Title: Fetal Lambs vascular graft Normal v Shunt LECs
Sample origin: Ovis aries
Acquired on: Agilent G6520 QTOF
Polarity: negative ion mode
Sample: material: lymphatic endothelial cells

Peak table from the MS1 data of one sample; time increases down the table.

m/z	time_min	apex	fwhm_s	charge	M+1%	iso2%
157.037	0.12	8.0e2	9	-	-	-
233.046	0.14	1.6e3	8	-	-	-
185.153	0.14	9.9e2	18	-	-	-
285.099	0.14	9.6e2	5	-	-	-
482.944	0.14	8.0e2	6	-	-	-
222.025	0.16	9.2e2	7	-	-	-
297.241	0.19	8.6e2	14	-	-	-
486.936	0.19	8.2e2	22	-	-	-
189.003	0.21	1.3e3	57	-	-	-
727.988	0.21	7.8e2	16	-	-	-
445.188	0.22	1.3e3	7	-	-	-
444.921	0.22	8.7e2	6	-	-	-
482.937	0.24	8.2e2	11	-	-	-
336.971	0.27	9.0e2	19	-	-	-
293.191	0.27	8.2e2	8	-	-	-
277.202	0.29	1.0e3	9	-	-	-
186.963	0.29	9.9e2	16	-	-	-
262.928	0.29	8.1e2	13	-	-	-
606.000	0.31	1.5e3	11	-	-	-
173.959	0.31	8.7e2	12	-	-	-
404.978	0.31	7.7e2	14	-	-	-
235.179	0.31	7.7e2	8	-	-	-
422.851	0.32	9.5e2	9	-	-	-
230.982	0.32	8.3e2	7	-	-	-
470.884	0.32	8.1e2	11	-	-	-
202.030	0.34	1.5e3	7	-	-	-
484.941	0.34	1.0e3	14	-	-	-
1032.975	0.34	8.3e2	4	-	-	-
181.000	0.36	8.5e2	6	-	-	-
414.823	0.37	1.2e3	19	-	-	-
293.186	0.37	1.1e3	7	-	-	-
188.939	0.39	1.5e3	19	-	-	-
363.009	0.39	9.3e2	28	-	-	-
303.987	0.39	8.5e2	30	-	-	-
352.844	0.39	8.2e2	6	-	-	-
196.982	0.39	7.7e2	10	-	-	-
138.021	0.41	8.1e2	18	-	-	-
402.972	0.42	7.9e2	19	-	-	-
165.002	0.46	1.0e3	7	-	-	-
522.924	0.46	7.8e2	7	-	-	-
218.922	0.47	1.5e3	11	-	-	-
235.180	0.47	1.2e3	24	-	-	-
184.959	0.49	1.0e3	12	-	-	-
422.848	0.49	9.9e2	13	-	-	-
188.942	0.51	1.6e3	8	-	-	-
186.966	0.51	1.1e3	25	-	-	-
241.974	0.51	9.4e2	25	-	-	-
434.883	0.51	9.4e2	8	-	-	-
220.922	0.51	9.0e2	9	-	-	-
285.099	0.52	1.2e3	17	-	-	-
297.244	0.52	1.0e3	47	-	-	-
352.848	0.52	9.3e2	5	-	-	-
438.858	0.54	1.2e3	12	-	-	-
249.975	0.56	1.1e3	13	-	-	-
187.098	0.56	8.8e2	12	-	-	-
486.945	0.57	8.1e2	7	-	-	-
436.858	0.59	1.5e3	6	-	-	-
396.217	0.59	1.0e3	117	-	-	-
241.217	0.59	9.6e2	8	-	-	-
143.020	0.61	1.1e3	28	-	-	-
782.998	0.61	8.5e2	8	-	-	-
171.102	0.62	1.0e3	27	-	-	-
414.826	0.62	8.8e2	12	-	-	-
277.201	0.64	1.3e3	9	-	-	-
416.807	0.64	8.9e2	23	-	-	-
160.915	0.64	7.9e2	23	-	-	-
352.853	0.64	7.8e2	5	-	-	-
339.199	0.66	1.2e3	33	-	-	-
416.814	0.66	9.9e2	12	-	-	-
470.897	0.66	9.3e2	27	-	-	-
223.023	0.66	9.1e2	30	-	-	-
442.937	0.66	7.9e2	23	-	-	-
158.125	0.67	7.6e2	7	-	-	-
365.017	0.69	9.7e2	15	-	-	-
984.996	0.71	1.3e3	91	-	-	-
426.833	0.71	9.9e2	19	-	-	-
460.908	0.71	7.7e2	17	-	-	-
436.861	0.72	1.4e3	31	-	-	-
220.924	0.72	1.3e3	32	-	-	-
1008.017	0.72	1.1e3	6	1	37	-
882.993	0.74	1.2e3	10	-	-	-
138.018	0.74	1.0e3	21	-	-	-
291.201	0.76	1.6e3	12	-	-	-
249.973	0.76	1.3e3	8	-	-	-
286.974	0.76	1.1e3	47	-	-	-
269.246	0.76	1.0e3	43	-	-	-
342.959	0.76	9.2e2	20	-	-	-
188.009	0.76	8.8e2	15	-	-	-
137.026	0.76	8.6e2	8	-	-	-
330.980	0.76	8.1e2	23	-	-	-
188.941	0.77	1.6e3	21	-	-	-
412.843	0.77	1.2e3	5	-	-	-
250.019	0.77	8.6e2	8	-	-	-
468.898	0.77	8.0e2	8	-	-	-
297.152	0.77	7.8e2	32	-	-	-
256.899	0.79	1.3e3	49	-	-	-
277.199	0.79	1.1e3	5	-	-	-
994.040	0.79	8.8e2	6	-	-	-
161.005	0.79	8.1e2	16	-	-	-
235.181	0.81	9.7e2	28	-	-	-
